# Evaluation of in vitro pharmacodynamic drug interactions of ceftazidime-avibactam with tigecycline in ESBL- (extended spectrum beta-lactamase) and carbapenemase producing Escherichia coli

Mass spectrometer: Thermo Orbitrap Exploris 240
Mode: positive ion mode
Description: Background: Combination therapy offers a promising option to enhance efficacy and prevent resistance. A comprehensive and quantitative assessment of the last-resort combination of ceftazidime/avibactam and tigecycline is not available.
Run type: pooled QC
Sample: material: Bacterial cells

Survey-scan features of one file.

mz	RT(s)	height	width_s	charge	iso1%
279.1336	131	1.2e6	15	-	-
369.2129	131	1.1e6	14	-	-
380.1942	131	1.1e6	10	-	-
85.5602	131	6.0e5	11	-	-
705.4515	131	5.8e5	14	-	-
102.1024	132	1.6e6	6	-	-
372.1842	132	1.6e6	23	-	-
669.4533	133	3.4e6	11	1	41
228.4182	133	7.8e5	17	-	-
229.1611	133	7.6e5	13	-	-
647.3752	133	6.8e5	8	-	-
673.4480	133	6.1e5	7	-	-
657.4534	134	3.7e6	10	1	40
120.0806	134	3.3e6	14	-	-
342.2488	134	2.5e6	8	-	-
342.2245	134	2.4e6	9	-	-
306.1444	134	1.9e6	10	1	22
570.3851	134	1.6e6	9	1	36
183.1490	134	1.4e6	12	-	-
456.2336	134	1.2e6	10	-	-
323.1386	134	1.0e6	7	-	-
342.2559	134	8.2e5	10	-	-
712.4113	134	8.2e5	11	1	54
780.5212	134	7.7e5	10	1	49
289.1543	135	5.2e6	8	1	20
408.2488	135	2.7e6	8	1	21
592.3808	135	2.0e6	9	1	38
649.3432	135	1.5e6	8	1	29
231.1622	135	1.5e6	21	-	-
271.1650	135	1.4e6	8	-	-
251.1566	135	1.4e6	13	-	-
215.1024	135	1.3e6	13	-	-
251.1411	135	1.2e6	5	-	-
219.0796	135	1.1e6	10	-	-
233.1771	135	1.0e6	20	-	-
515.3264	135	6.3e5	41	-	-
146.0922	135	6.2e5	5	-	-
231.1749	136	2.6e6	5	-	-
155.0813	136	1.0e6	14	-	-
280.1674	136	8.0e5	8	-	-
557.3327	136	6.2e5	6	-	-
677.4211	136	5.9e5	7	-	-
360.2125	137	1.8e6	101	-	-
601.3433	137	1.5e6	19	-	-
279.1602	137	9.8e5	7	-	-
279.1620	137	9.5e5	6	-	-
539.2852	137	7.3e5	12	-	-
410.1706	138	1.3e6	9	1	25
135.0915	138	1.1e6	7	-	-
289.1390	138	1.0e6	7	-	-
768.5214	138	8.1e5	9	1	64
337.1948	138	7.3e5	35	-	-
224.0915	138	7.2e5	6	-	-
229.1617	138	7.1e5	21	-	-
482.2967	139	1.6e6	11	1	31
259.1286	139	6.7e5	8	-	-
362.2103	139	6.2e5	13	-	-
300.1550	140	2.1e6	13	1	13
514.3229	140	1.9e6	46	-	-
377.1451	140	1.2e6	7	1	29
233.1282	140	7.2e5	11	-	-
331.1495	140	5.8e5	9	-	-
139.0500	141	3.9e6	8	1	8
621.3230	141	8.3e5	17	-	-
677.4337	141	8.2e5	9	1	52
356.2652	142	6.3e5	13	-	-
505.3014	143	6.2e6	13	1	33
99.0915	143	3.5e6	6	-	-
277.1178	143	3.5e6	12	1	13
378.2383	143	1.2e6	11	-	-
374.1707	143	7.1e5	15	-	-
507.2809	143	6.0e5	11	-	-
245.1964	144	1.6e6	22	-	-
754.5055	144	1.3e6	12	1	45
449.2731	144	9.5e5	12	-	-
303.1910	144	8.4e5	12	-	-
599.3275	144	7.1e5	20	-	-
245.1320	145	1.3e6	8	-	-
337.2229	145	1.2e6	12	-	-
245.2359	145	1.1e6	8	-	-
553.2286	145	8.0e5	8	-	-
604.3332	145	7.7e5	11	1	57
610.3549	145	6.8e5	9	-	-
659.4325	145	6.7e5	34	-	-
153.1020	145	6.5e5	15	-	-
246.1829	146	4.3e6	18	1	10
306.1081	146	2.1e6	6	-	-
573.4045	146	1.7e6	10	-	-
288.0975	146	1.7e6	6	-	-
305.1492	146	1.6e6	9	-	-
521.2964	146	1.1e6	10	1	48
268.1036	146	1.1e6	8	-	-
209.1283	146	9.8e5	21	-	-
525.3753	146	9.3e5	6	1	38
561.4044	146	8.5e5	10	-	-
229.1629	146	8.3e5	6	-	-
618.3483	146	7.6e5	10	-	-
562.3802	146	7.6e5	12	1	31
698.3955	146	7.4e5	13	-	-
615.3587	147	4.8e6	11	1	41
550.2863	147	2.2e6	6	1	27
489.3640	147	2.0e6	8	1	27
360.1935	147	1.6e6	17	-	-
576.3958	147	1.0e6	11	-	-
658.3990	147	7.8e5	20	-	-
199.1803	148	2.1e6	16	1	14
61.2968	148	1.3e6	20	-	-
323.1387	148	9.8e5	7	-	-
228.4163	148	8.8e5	14	-	-
405.1653	148	8.6e5	12	-	-
229.1467	148	7.4e5	35	-	-
572.4009	149	3.9e6	11	-	-
376.2227	149	3.4e6	10	1	20
560.4010	149	2.4e6	22	-	-
544.3334	149	1.3e6	15	-	-
537.3751	149	1.2e6	6	-	-
426.3072	149	1.0e6	6	1	19
245.1698	149	7.8e5	21	-	-
558.3854	150	2.1e6	15	-	-
657.3959	150	1.9e6	19	-	-
358.2081	150	1.4e6	7	-	-
245.1338	150	1.2e6	17	-	-
415.2817	150	7.0e5	11	-	-
245.1597	150	5.8e5	13	-	-
118.1224	151	1.6e6	11	-	-
245.1726	151	9.2e5	13	-	-
245.2010	151	6.2e5	13	-	-
435.2576	151	6.1e5	17	-	-
392.1925	152	1.9e6	7	-	-
245.2389	152	1.3e6	13	-	-
505.2287	152	8.5e5	18	-	-
477.2468	152	8.4e5	14	-	-
575.4199	152	7.5e5	12	-	-
317.1703	152	5.9e5	9	-	-
89.0418	153	7.1e5	7	-	-
559.3888	153	6.6e5	19	-	-
590.3541	153	6.5e5	15	-	-
570.3488	153	6.5e5	21	-	-
76.0391	153	9.0e5	68	-	-
227.1389	154	3.6e6	15	1	14
574.4170	154	1.7e6	14	-	-
251.1406	154	1.4e6	28	-	-
231.1584	154	7.2e5	27	-	-
851.5583	154	6.4e5	10	1	71
268.1290	155	3.5e6	8	1	15
740.4904	155	2.0e6	14	1	51
461.2729	155	1.7e6	17	-	-
580.3814	155	1.0e6	11	1	36
468.2447	156	1.1e6	14	1	27
566.3654	156	1.1e6	37	1	38
94.0650	156	9.5e5	7	-	-
641.4220	156	8.1e5	15	-	-
137.0456	157	5.8e6	6	1	7
231.1628	157	1.3e6	24	-	-
306.1080	157	1.2e6	7	-	-
258.1444	157	1.1e6	14	-	-
251.1420	158	1.7e6	22	-	-
715.4223	159	1.1e6	20	1	52
498.3280	159	7.3e5	11	-	-
578.3654	160	4.2e6	18	1	33
766.5059	160	2.9e6	15	1	40
556.3696	160	2.9e6	36	-	-
385.2804	160	1.1e6	11	1	30
677.4199	160	6.2e5	10	-	-
186.1024	160	6.0e5	8	-	-
293.1129	161	3.0e6	18	-	-
457.2289	161	2.6e6	12	1	24
287.1598	161	2.0e6	40	1	20
183.1126	161	1.9e6	16	-	-
366.1786	161	1.1e6	16	1	34
259.1108	161	7.7e5	9	-	-
169.1334	161	7.1e5	15	-	-
613.3429	161	6.4e5	6	-	-
329.2200	162	2.2e6	17	-	-
120.0806	162	1.5e6	9	-	-
644.4412	162	1.1e6	33	-	-
627.3702	162	6.3e5	14	-	-
229.1181	163	6.1e6	15	1	15
70.0638	163	2.7e6	24	-	-
328.2098	163	1.9e6	15	-	-
121.0758	163	7.8e5	7	-	-
300.1550	165	1.9e6	20	-	-
557.3731	165	8.1e5	33	-	-
229.1636	165	7.1e5	13	-	-
253.1538	165	6.3e5	7	-	-
643.4379	166	2.9e6	35	-	-
326.1707	166	1.6e6	18	1	21
231.1624	166	1.4e6	12	-	-
521.2235	166	1.0e6	9	1	36
106.0497	166	9.1e5	35	-	-
180.1494	166	7.2e5	8	-	-
599.3276	166	6.3e5	23	-	-
263.1024	166	5.8e5	10	-	-
166.0721	166	1.2e6	7	-	-
279.1591	166	8.2e5	5	-	-
687.4094	166	6.6e5	13	-	-
403.1530	166	5.8e5	10	-	-
90.0548	167	3.3e6	106	-	-
653.3860	167	7.7e5	11	-	-
163.1228	167	6.9e5	8	-	-
